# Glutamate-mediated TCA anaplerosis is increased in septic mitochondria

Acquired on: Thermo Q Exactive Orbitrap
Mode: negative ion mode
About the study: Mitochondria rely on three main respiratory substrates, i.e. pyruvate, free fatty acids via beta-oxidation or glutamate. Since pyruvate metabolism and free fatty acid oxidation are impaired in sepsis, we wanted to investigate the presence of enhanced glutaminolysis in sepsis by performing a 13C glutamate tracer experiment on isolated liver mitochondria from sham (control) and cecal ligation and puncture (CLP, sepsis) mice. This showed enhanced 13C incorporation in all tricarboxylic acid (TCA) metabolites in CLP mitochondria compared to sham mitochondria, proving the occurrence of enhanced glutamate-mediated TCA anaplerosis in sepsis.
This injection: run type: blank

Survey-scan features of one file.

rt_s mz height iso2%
1585 142.020 1.1e6 -
1585 298.047 1.5e5 -
1586 279.209 1.8e6 -
1586 297.048 6.8e5 -
1586 215.166 4.4e5 -
1587 242.177 1.8e6 -
1587 223.182 8.4e5 -
1587 192.140 3.2e5 -
1587 243.172 2.9e5 -
1587 324.180 2.1e5 -
1587 445.188 6.3e5 -
1587 337.287 3.4e5 -
1588 214.145 2.3e5 -
1588 367.261 1.2e5 -
1589 222.187 2.8e5 -
1589 186.150 2.8e5 -
1589 301.112 2.6e5 -
1589 155.108 1.6e5 -
1589 240.198 1.7e5 -
1589 251.097 1.4e5 -
1589 317.201 1.3e5 -
1590 277.193 1.5e5 -
1590 255.125 1.2e5 -
1590 393.350 2.1e5 -
1591 240.060 7.2e5 -
1591 252.198 2.9e5 -
1591 213.075 1.3e5 -
1591 224.029 9.5e5 -
1591 264.138 1.2e5 -
1591 340.214 1.1e5 -
1592 228.161 2.5e6 -
1592 296.188 1.0e6 -
1593 310.203 7.1e5 -
1593 334.251 8.5e5 -
1593 415.319 3.3e5 -
1593 222.151 1.4e5 -
1594 194.119 1.6e5 -
1594 239.130 1.5e5 -
1594 195.140 3.0e5 -
1594 342.302 1.4e5 -
1595 316.214 1.7e5 -
1596 167.144 2.2e5 -
1596 213.114 1.2e5 -
1596 296.224 1.4e5 -
1597 342.266 9.7e5 -
1597 229.145 3.2e5 -
1597 334.224 2.8e5 -
1597 167.072 1.3e5 -
1598 243.161 2.2e6 -
1598 254.141 1.5e5 -
1598 300.209 1.4e5 -
1598 265.143 6.3e5 -
1598 383.293 2.8e5 -
1598 424.269 1.7e5 -
1598 213.114 1.4e5 -
1598 213.075 1.4e5 -
1598 347.146 1.3e5 -
1598 340.286 1.2e5 -
1599 187.134 1.4e6 -
1600 380.206 2.8e6 -
1600 462.210 7.2e5 -
1600 270.245 3.9e5 -
1600 280.180 1.3e5 -
1600 269.138 1.1e5 -
1600 314.198 6.2e5 -
1600 411.288 2.3e5 -
1600 225.150 2.1e5 -
1600 597.414 2.0e5 -
1600 333.055 1.5e5 -
1600 274.105 1.3e5 -
1601 295.203 5.8e5 -
1601 467.275 4.6e5 -
1601 188.138 1.7e5 -
1601 201.150 1.1e5 -
1601 425.340 1.6e5 -
1602 362.256 2.1e5 -
1603 343.233 3.4e5 -
1603 164.108 1.6e5 -
1603 354.229 1.3e5 -
1604 155.108 2.3e5 -
1604 171.028 1.7e5 -
1604 141.020 1.3e5 -
1605 207.140 6.0e5 -
1605 227.166 3.5e5 -
1605 253.193 2.7e5 -
1606 143.035 1.3e5 -
1606 275.011 1.2e5 -
1607 309.219 7.1e5 -
1607 302.190 4.0e5 32
1607 154.064 2.5e5 -
1608 167.144 7.4e5 -
1608 297.048 2.6e5 -
1608 303.230 1.3e5 -
1608 321.256 1.2e5 -
1608 284.215 1.2e5 -
1608 243.208 1.2e5 -
1608 239.177 1.2e5 -
1608 139.040 1.1e5 -
1608 401.340 1.2e6 -
1608 383.256 1.2e6 -
1608 280.193 1.1e6 11
1608 225.161 7.3e5 -
1608 381.238 5.4e5 -
1608 272.188 5.1e5 -
1608 463.241 1.6e5 -
1609 194.155 2.9e6 -
1609 209.005 2.4e5 -
1609 377.295 2.0e5 -
1609 209.155 2.0e5 -
1609 213.075 1.3e5 -
1610 181.010 4.6e5 -
1610 223.135 2.5e5 -
1610 239.068 9.9e5 -
1610 318.185 4.9e5 -
1610 99.007 3.1e5 -
1610 157.012 1.3e5 -
1611 318.981 5.2e5 -
1611 367.261 3.6e5 -
1611 223.083 2.5e5 -
1611 283.105 2.3e5 -
1611 214.145 2.2e5 -
1611 235.018 1.9e5 -
1611 323.224 1.2e5 -
1611 406.184 3.6e5 -
1611 324.180 3.2e5 -
1611 362.970 2.2e5 -
1611 261.150 1.4e5 -
1611 301.218 1.4e5 -
1612 142.124 1.5e6 -
1612 375.279 3.8e5 25
1612 284.216 1.2e5 -
1613 339.302 2.2e6 -
1613 256.193 1.0e6 -
1613 353.245 9.5e5 -
1613 400.327 3.9e5 -
1613 345.277 3.2e5 -
1613 196.098 2.1e5 -
1613 293.167 1.1e5 -
1614 312.219 1.6e5 -
1614 177.092 1.2e5 -
1614 269.177 1.2e5 -
1614 457.183 4.5e5 -
1615 375.180 2.4e6 -
1615 220.147 2.1e6 -
1615 251.166 4.0e5 -
1615 192.116 2.4e5 -
1615 235.135 1.8e5 -
1615 329.153 1.3e5 -
1615 213.075 1.3e5 -
1615 167.108 2.7e5 -
1615 394.295 1.8e5 -
1615 397.162 1.2e5 -
1616 312.292 1.6e6 -
1616 353.282 2.8e5 -
1616 239.166 2.4e5 -
1617 296.187 4.8e5 -
1617 254.177 3.4e5 -
1617 310.203 2.4e5 -
1617 191.108 1.7e5 -
1617 213.075 1.1e5 -
1617 299.187 2.5e5 -
1617 378.251 1.4e5 -
1617 270.208 1.3e5 -
1618 155.108 3.8e5 -
1618 312.183 3.6e5 -
1618 434.268 2.4e5 -
1619 374.246 7.6e5 -
1619 395.329 3.0e5 -
1619 227.130 3.3e5 -
1619 264.198 2.9e5 -
1619 303.006 2.8e5 -
1619 367.298 2.5e5 -
1619 368.318 1.4e5 -
1620 309.172 3.3e5 -
1621 320.182 1.7e5 -
1621 306.245 1.4e5 -
1622 213.075 1.3e5 -
1622 266.177 1.1e6 -
1622 338.235 1.5e5 -
1622 238.182 1.4e5 -
1622 285.208 1.2e5 -
1623 343.261 2.6e6 -
1623 283.240 1.3e6 -
1623 319.217 5.0e5 28
1623 318.185 4.7e5 -
1623 278.177 2.5e5 -
1623 196.171 2.2e5 -
1623 442.319 1.1e5 -
1624 321.133 2.1e5 -
1624 239.130 2.8e6 -
1624 195.140 2.3e6 -
1624 325.250 2.1e5 -
1624 154.064 1.7e5 -
1625 284.188 1.7e5 -
1625 242.119 1.5e5 -
1626 328.214 2.6e5 -
1626 277.029 2.3e5 -
1627 461.303 1.7e5 -
1628 241.145 3.8e5 -
1628 411.288 2.3e5 -
